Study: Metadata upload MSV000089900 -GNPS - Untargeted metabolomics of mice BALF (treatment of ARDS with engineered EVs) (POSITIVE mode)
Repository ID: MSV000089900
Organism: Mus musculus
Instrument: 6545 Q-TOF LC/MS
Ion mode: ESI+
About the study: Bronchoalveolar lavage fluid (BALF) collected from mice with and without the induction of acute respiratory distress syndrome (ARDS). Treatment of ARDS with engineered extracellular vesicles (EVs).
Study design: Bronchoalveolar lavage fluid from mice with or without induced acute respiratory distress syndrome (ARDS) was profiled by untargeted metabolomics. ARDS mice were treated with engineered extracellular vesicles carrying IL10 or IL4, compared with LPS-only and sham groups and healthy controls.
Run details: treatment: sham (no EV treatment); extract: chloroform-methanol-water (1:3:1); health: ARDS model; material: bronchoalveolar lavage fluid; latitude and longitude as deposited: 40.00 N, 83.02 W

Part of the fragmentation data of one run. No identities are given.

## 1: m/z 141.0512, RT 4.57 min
mz | 55.0527 | 58.9523 | 60.9556 | 64.9263 | 68.9813 | 76.9263 | 76.9966 | 79.0135 | 80.9460 | 82.9414 | 82.9660 | 90.9040 | 90.9794 | 94.9599 | 96.9263 | 96.9956 | 104.9911 | 108.9774 | 109.0216 | 110.9917 | 112.9849 | 113.0563 | 118.9199 | 122.9094 | 122.9443 | 124.1332 | 124.9685 | 139.0698
Relative intensity | 44 | 18 | 23 | 22 | 25 | 58 | 55 | 62 | 25 | 45 | 3 | 44 | 70 | 56 | 10 | 100 | 24 | 45 | 40 | 32 | 49 | 29 | 15 | 42 | 60 | 3 | 15 | 10

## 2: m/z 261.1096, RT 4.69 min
mz | 96.9994 | 101.0094 | 126.9669 | 132.9883 | 136.9304 | 158.0782 | 162.9921 | 163.0407 | 165.9888 | 166.0181 | 167.0003 | 172.9351 | 182.9237 | 182.9824 | 191.8579 | 196.8565 | 197.1297 | 206.8968 | 210.9046 | 211.0010 | 212.9102 | 217.1005 | 218.0303 | 224.9038 | 242.8836 | 242.9332 | 243.1009 | 243.9079 | 261.1111
Relative intensity | 5 | 4 | 5 | 4 | 6 | 3 | 8 | 1 | 10 | 1 | 1 | 1 | 3 | 2 | 3 | 4 | 1 | 9 | 5 | 1 | 2 | 9 | 2 | 13 | 1 | 4 | 12 | 2 | 100

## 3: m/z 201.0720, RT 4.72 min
mz | 74.0588 | 80.9447 | 82.0790 | 84.9579 | 92.9006 | 93.0553 | 94.9935 | 98.9974 | 100.0732 | 112.0721 | 118.9147 | 122.9490 | 122.9705 | 123.1176 | 127.0509 | 128.0710 | 136.9297 | 138.1240 | 140.9535 | 154.9363 | 156.1360 | 164.9310 | 168.9461 | 168.9957 | 172.9773 | 182.9815 | 190.8775 | 194.1084 | 201.0740
Relative intensity | 45 | 9 | 4 | 24 | 10 | 6 | 13 | 6 | 6 | 10 | 12 | 17 | 9 | 31 | 4 | 22 | 87 | 7 | 28 | 8 | 10 | 8 | 5 | 6 | 15 | 6 | 16 | 13 | 100

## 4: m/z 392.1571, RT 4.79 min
mz | 128.0015 | 173.0531 | 200.0589 | 240.0558 | 258.0639 | 259.0592 | 272.0792 | 273.8759 | 318.0868 | 322.7847 | 324.8580 | 328.0292 | 329.0064 | 341.8699 | 344.1350 | 374.1455 | 374.7561 | 392.1573
Relative intensity | 5 | 3 | 7 | 4 | 100 | 4 | 3 | 4 | 8 | 4 | 5 | 3 | 5 | 7 | 21 | 7 | 3 | 33

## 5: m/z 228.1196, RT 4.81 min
mz | 55.9314 | 58.0269 | 98.0545 | 98.9347 | 100.9502 | 100.9985 | 102.9977 | 115.0048 | 163.9534 | 164.0228 | 165.9349 | 168.1342 | 173.9343 | 178.9744 | 180.1434 | 191.8579 | 195.9278 | 228.1215
Relative intensity | 9 | 13 | 15 | 1 | 33 | 1 | 14 | 18 | 28 | 2 | 15 | 21 | 15 | 8 | 2 | 10 | 29 | 100

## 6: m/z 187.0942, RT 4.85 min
mz | 51.9355 | 69.0694 | 83.0862 | 84.9563 | 106.9522 | 118.9202 | 118.9656 | 119.0114 | 122.9479 | 124.9629 | 126.9868 | 136.9313 | 136.9740 | 138.9795 | 140.9235 | 140.9496 | 154.9390 | 154.9778 | 166.9931 | 168.8787 | 168.9884 | 187.0933
Relative intensity | 3 | 8 | 5 | 7 | 19 | 28 | 6 | 10 | 11 | 11 | 5 | 100 | 6 | 28 | 10 | 4 | 4 | 13 | 9 | 6 | 14 | 50

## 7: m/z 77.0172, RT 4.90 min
mz | 58.9527 | 58.9703 | 59.0062 | 59.0298 | 59.0590 | 59.1557 | 74.9998
Relative intensity | 11 | 47 | 48 | 100 | 3 | 4 | 28

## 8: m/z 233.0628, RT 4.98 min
mz | 74.9310 | 76.9636 | 80.9427 | 83.0212 | 84.9592 | 112.9867 | 128.9544 | 129.0148 | 130.8909 | 136.9296 | 140.9579 | 145.0496 | 152.8654 | 154.8661 | 157.9088 | 159.0803 | 159.9103 | 182.8924 | 182.9622 | 183.0274 | 184.8606 | 184.9130 | 196.9395 | 196.9820 | 200.9096 | 200.9296 | 200.9485 | 200.9710 | 202.8958 | 214.7854 | 214.9426 | 215.0503 | 215.0898 | 233.0612
Relative intensity | 22 | 24 | 5 | 14 | 46 | 24 | 35 | 3 | 14 | 66 | 33 | 6 | 10 | 39 | 20 | 11 | 24 | 17 | 39 | 23 | 10 | 18 | 10 | 16 | 10 | 12 | 13 | 33 | 23 | 6 | 18 | 7 | 100 | 67

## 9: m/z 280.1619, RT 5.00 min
mz | 68.0498 | 68.0946 | 78.0428 | 124.9892 | 133.0740 | 146.1158 | 156.0917 | 175.0722 | 190.2434 | 198.9324 | 201.9456 | 202.9432 | 205.0087 | 212.8270 | 212.9417 | 216.9380 | 217.1757 | 218.9398 | 226.9573 | 227.0777 | 227.9074 | 230.9580 | 232.9192 | 234.0065 | 234.9475 | 237.0434 | 262.8539 | 280.1628
Relative intensity | 11 | 1 | 3 | 3 | 1 | 7 | 5 | 6 | 2 | 6 | 5 | 1 | 5 | 7 | 28 | 32 | 2 | 8 | 3 | 2 | 2 | 17 | 8 | 4 | 4 | 3 | 1 | 100

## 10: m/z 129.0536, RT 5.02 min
mz | 56.9414 | 56.9650 | 58.0625 | 59.0460 | 68.9812 | 74.9307 | 76.9937 | 79.0141 | 84.9573 | 92.9499 | 97.0039 | 100.9281 | 100.9511 | 111.0418 | 112.0402
Relative intensity | 33 | 16 | 6 | 10 | 8 | 10 | 4 | 9 | 17 | 11 | 100 | 10 | 6 | 18 | 11

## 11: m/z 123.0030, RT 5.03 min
mz | 56.9418 | 58.9531 | 62.9808 | 64.9972 | 72.9858 | 75.0009 | 76.9958 | 77.0345 | 78.9833 | 90.9026 | 90.9788 | 92.9900 | 94.0042 | 94.9599 | 95.0072
Relative intensity | 11 | 100 | 16 | 57 | 7 | 17 | 18 | 6 | 12 | 73 | 74 | 11 | 6 | 10 | 22

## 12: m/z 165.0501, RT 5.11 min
mz | 55.9327 | 56.9422 | 62.9789 | 72.9343 | 84.9601 | 86.9522 | 87.0201 | 88.9121 | 88.9680 | 95.0067 | 100.9304 | 101.9378 | 101.9502 | 102.9437 | 102.9688 | 103.0142 | 104.0141 | 104.9358 | 104.9940 | 116.9312 | 116.9914 | 117.0285 | 119.0101 | 120.0772 | 120.9104 | 120.9536 | 132.9016 | 133.0047 | 133.0225 | 136.9265 | 146.9586 | 146.9994 | 147.0378 | 147.9611 | 148.1143 | 151.0351
Relative intensity | 5 | 72 | 4 | 7 | 10 | 76 | 28 | 7 | 49 | 6 | 100 | 7 | 6 | 6 | 10 | 81 | 7 | 15 | 43 | 7 | 19 | 43 | 23 | 13 | 11 | 17 | 11 | 9 | 43 | 6 | 12 | 6 | 9 | 16 | 7 | 4
